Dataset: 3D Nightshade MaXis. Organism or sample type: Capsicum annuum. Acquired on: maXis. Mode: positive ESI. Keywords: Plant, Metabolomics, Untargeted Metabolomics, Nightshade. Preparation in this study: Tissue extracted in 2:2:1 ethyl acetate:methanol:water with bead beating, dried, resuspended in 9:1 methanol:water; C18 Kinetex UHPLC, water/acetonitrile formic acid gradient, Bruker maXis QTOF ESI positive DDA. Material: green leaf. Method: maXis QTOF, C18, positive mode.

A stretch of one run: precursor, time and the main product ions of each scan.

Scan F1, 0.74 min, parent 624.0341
622.0280 100
540.0057 14
477.9885 7
558.0175 6
393.9706 5
455.9864 4

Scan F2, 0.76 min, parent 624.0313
622.0280 100
540.0065 13
477.9875 6
558.0148 5
393.9697 4
331.9501 4

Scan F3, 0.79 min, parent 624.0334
622.0281 100
540.0038 16
477.9887 8
558.0154 5
415.9723 5

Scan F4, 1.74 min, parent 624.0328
622.0282 100
540.0041 14
477.9880 7
475.9893 4

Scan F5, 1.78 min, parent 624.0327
622.0285 100
540.0046 14
477.9866 5
558.0146 5

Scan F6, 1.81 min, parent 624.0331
622.0292 100
540.0042 12
477.9886 6
393.9682 5
475.9915 5
415.9699 4
558.0173 4

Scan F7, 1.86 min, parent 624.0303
622.0295 100
540.0041 13
393.9703 6
558.0143 5
477.9887 5

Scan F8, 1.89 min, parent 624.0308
622.0287 100
540.0063 13
477.9903 7
475.9910 6
393.9701 5
558.0168 5

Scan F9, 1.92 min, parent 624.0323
622.0292 100
540.0038 15
477.9874 7
558.0197 6
475.9943 4

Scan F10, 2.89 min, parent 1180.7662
287.0539 100
603.1312 22
288.0577 14
637.0983 6
619.0940 6
581.1479 5
343.0085 5
487.0534 5

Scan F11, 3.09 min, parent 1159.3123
301.0694 100
271.0593 86
302.0731 19
272.0631 15
565.1530 4
273.0685 4

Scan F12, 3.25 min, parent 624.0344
622.0282 100
540.0032 14
477.9892 8
558.0131 5
393.9662 4

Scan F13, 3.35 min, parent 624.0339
622.0284 100
540.0043 14
477.9860 8
558.0149 6
475.9929 5
331.9532 4
413.9760 4
455.9839 4

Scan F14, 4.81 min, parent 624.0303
622.0287 100
540.0042 15
477.9876 10
393.9693 7
558.0179 7
475.9949 6
455.9867 5

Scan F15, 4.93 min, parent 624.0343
622.0291 100
540.0052 16
477.9886 6
558.0159 5
475.9949 5

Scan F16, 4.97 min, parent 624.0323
622.0283 100
540.0058 15
558.0139 6
477.9899 5
393.9685 5
475.9920 5

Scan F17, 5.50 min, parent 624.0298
622.0274 100
540.0057 14
558.0138 7
477.9870 6
393.9698 4

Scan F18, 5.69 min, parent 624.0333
622.0285 100
540.0040 17
477.9888 9
558.0164 6
455.9863 5
475.9925 5
393.9728 4

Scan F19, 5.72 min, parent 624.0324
622.0287 100
540.0069 12
477.9893 8
558.0158 7
393.9691 5
475.9931 5
455.9890 4

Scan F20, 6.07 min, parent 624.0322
622.0284 100
540.0031 13
558.0158 6
393.9695 5
477.9860 5

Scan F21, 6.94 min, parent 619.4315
540.0075 100
475.9905 47
393.9677 35
558.0145 34
455.9854 30
477.9873 27
415.9745 23
221.1535 20
274.9352 20
559.0225 19
391.9727 19
619.4404 18
413.9757 16
269.9420 13

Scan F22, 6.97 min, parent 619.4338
540.0079 100
477.9915 56
558.0112 38
455.9836 36
475.9898 32
393.9716 30
413.9776 23
415.9693 22
371.9690 17
396.9508 16
221.1548 15
619.4313 15
290.9291 14

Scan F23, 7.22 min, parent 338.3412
336.2534 100
224.1276 97
225.1312 18
195.0876 7
152.1116 5

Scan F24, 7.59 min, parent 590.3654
533.2529 100
590.3617 20
534.2537 18
565.2784 17
460.2237 13
505.2207 11
462.2464 10
530.3405 9
492.2570 9
280.1531 9
461.2333 9
564.2316 8
418.2137 8
473.2324 7

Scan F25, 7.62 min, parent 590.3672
533.2539 100
534.2568 18
460.2257 11
505.2212 10
461.2283 10
492.2469 7
564.2344 6
447.2210 6
565.2792 4
565.2410 4
462.2420 4

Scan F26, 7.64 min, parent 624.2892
622.0289 100
540.0037 18
477.9865 8
393.9716 7
558.0135 7
475.9909 7
591.2578 7
455.9872 5
624.2866 5

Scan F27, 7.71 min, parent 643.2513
643.2514 100

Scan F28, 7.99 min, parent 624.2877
622.0278 100
545.2545 19
624.2906 15
540.0053 14
605.2751 10
558.0150 9
606.2798 7
546.2565 7
393.9694 6
564.2656 6
573.2448 5
413.9786 5
477.9850 5
541.0052 5

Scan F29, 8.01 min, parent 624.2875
622.0283 100
545.2535 34
605.2740 25
624.2862 15
540.0052 14
546.2567 14
558.0172 12
606.2726 12
573.2509 11
393.9689 9
477.9873 7
413.9795 6
455.9870 6
607.2849 5

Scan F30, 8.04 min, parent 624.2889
622.0278 100
545.2535 25
605.2738 16
573.2483 15
540.0070 11
546.2573 11
624.2911 9
606.2735 7
477.9877 6
413.9737 5
574.2485 5
475.9931 5
455.9922 4
558.0161 4

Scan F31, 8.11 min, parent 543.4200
543.4231 100
370.2610 14
482.3837 13
258.1325 11
240.1203 7
185.0839 7
346.2213 6
156.0651 5

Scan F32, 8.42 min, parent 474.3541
474.3546 100
362.2285 18
363.2336 5
234.1105 4

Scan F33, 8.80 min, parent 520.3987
250.1430 100
520.3981 82
278.1389 31
191.1070 28
296.1496 25
251.1484 24
408.2737 24
232.1325 20
190.1232 15
149.0975 11
208.1341 6
297.1507 6
252.1449 6
237.1128 6

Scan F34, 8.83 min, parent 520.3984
250.1437 100
520.3982 52
278.1386 28
191.1074 24
296.1480 15
251.1458 15
408.2725 15
232.1336 12
149.0961 11
190.1212 9
181.1240 7
209.1169 7
279.1440 5
210.1202 5

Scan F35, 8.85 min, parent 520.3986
250.1440 100
520.3985 49
278.1385 27
191.1061 25
296.1483 22
251.1465 20
408.2717 15
149.0970 14
190.1230 13
209.1161 13
232.1328 12
279.1390 7
409.2761 6
233.1367 6
